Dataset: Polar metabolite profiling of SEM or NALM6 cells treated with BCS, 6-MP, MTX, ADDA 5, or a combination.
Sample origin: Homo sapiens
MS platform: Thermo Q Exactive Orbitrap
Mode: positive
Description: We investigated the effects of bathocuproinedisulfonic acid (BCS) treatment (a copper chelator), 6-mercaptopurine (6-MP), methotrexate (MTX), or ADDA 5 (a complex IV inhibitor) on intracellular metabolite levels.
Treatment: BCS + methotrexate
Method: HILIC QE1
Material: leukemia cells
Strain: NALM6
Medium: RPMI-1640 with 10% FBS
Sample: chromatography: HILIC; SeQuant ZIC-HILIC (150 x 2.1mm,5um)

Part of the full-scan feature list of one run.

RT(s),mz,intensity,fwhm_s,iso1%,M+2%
133,251.185,6.3e6,8,13,-
133,584.108,3.4e6,10,27,-
133,336.155,2.3e6,8,-,-
133,368.036,1.2e6,8,-,-
135,296.131,3.2e6,21,17,-
135,237.169,2.1e6,6,-,-
135,198.149,2.1e6,6,-,-
135,343.295,2.0e6,6,-,-
135,432.280,1.8e6,6,-,-
135,216.195,1.5e6,6,-,-
135,445.052,1.3e6,10,-,-
135,529.048,1.0e6,8,-,-
135,476.306,9.7e5,8,-,-
136,336.064,1.3e7,6,17,4
136,432.085,1.1e7,6,21,-
136,521.083,1.0e7,6,31,8
136,398.047,8.9e6,6,15,-
136,460.081,7.8e6,6,21,-
136,344.227,4.1e6,6,-,-
136,350.080,3.6e6,6,13,-
136,447.096,3.5e6,6,20,-
136,405.140,3.4e6,10,16,-
136,388.253,3.3e6,6,-,-
136,338.098,3.1e6,6,14,-
136,222.031,2.6e6,6,-,-
136,336.081,2.5e6,8,-,-
136,252.097,1.9e6,5,-,-
136,419.119,1.9e6,5,-,-
136,528.179,1.9e6,6,-,-
136,193.143,1.6e6,8,-,-
136,222.123,1.4e6,6,-,-
136,248.102,1.3e6,11,-,-
136,586.124,1.2e6,5,-,-
136,269.076,9.8e5,6,-,-
136,219.057,9.6e5,8,-,-
138,239.066,2.8e8,6,11,-
138,195.076,2.0e7,6,-,-
138,300.201,2.4e6,6,-,-
138,283.175,2.1e6,6,-,-
138,151.086,2.1e6,22,-,-
138,249.134,2.0e6,13,-,-
138,121.076,1.8e6,5,-,-
138,341.097,1.5e6,6,-,-
140,124.090,1.8e6,13,-,-
141,124.087,3.1e8,8,7,-
141,125.084,3.0e6,6,-,-
141,289.066,2.6e6,6,-,-
141,83.060,1.6e6,11,-,-
141,273.071,1.3e6,6,-,-
141,85.039,1.2e6,14,-,-
141,298.103,9.8e5,5,-,-
141,81.045,9.7e5,10,-,-
144,239.148,2.7e6,18,-,-
148,98.071,1.9e7,10,-,-
148,99.079,2.4e6,14,-,-
148,100.063,1.6e6,13,-,-
148,140.082,1.0e6,8,-,-
149,123.079,1.8e6,6,-,-
151,192.159,9.5e6,13,9,-
151,325.102,7.3e6,14,16,-
151,238.082,7.0e6,14,7,-
151,788.614,6.5e6,16,46,11
151,250.118,5.4e6,11,14,-
151,124.063,4.2e6,11,6,-
151,177.065,2.7e6,10,-,-
151,279.097,2.6e6,19,18,-
151,241.081,2.3e6,21,-,-
151,746.604,2.2e6,16,-,-
151,323.087,2.1e6,18,14,-
151,283.030,1.9e6,24,-,-
151,554.107,1.6e6,11,26,-
151,834.599,1.5e6,16,-,-
151,178.097,1.5e6,10,-,-
151,239.056,1.4e6,6,-,-
151,237.098,1.3e6,11,-,-
151,769.592,1.2e6,18,-,-
151,196.096,1.2e6,11,-,-
151,744.552,1.2e6,10,-,-
151,404.075,1.1e6,19,-,-
151,767.577,1.1e6,16,-,-
151,720.587,1.1e6,16,-,-
151,239.078,1.1e6,16,-,-
151,278.113,1.0e6,11,-,-
151,184.060,1.0e6,11,-,-
151,836.614,9.7e5,16,-,-
152,269.112,1.8e6,11,-,-
154,366.075,4.7e7,11,17,4
154,195.122,9.0e6,11,10,-
154,114.091,5.9e6,6,6,-
154,294.054,5.3e6,11,15,4
154,388.057,4.9e6,11,17,-
154,295.092,1.1e6,11,-,-
154,347.081,1.1e6,24,-,-
154,792.588,1.1e6,16,51,-
156,167.081,4.3e8,13,9,-
156,149.071,4.4e7,16,9,-
156,355.113,2.1e7,11,17,-
156,137.071,1.5e7,11,7,-
156,121.076,1.5e7,14,6,-
156,377.095,7.6e6,14,20,-
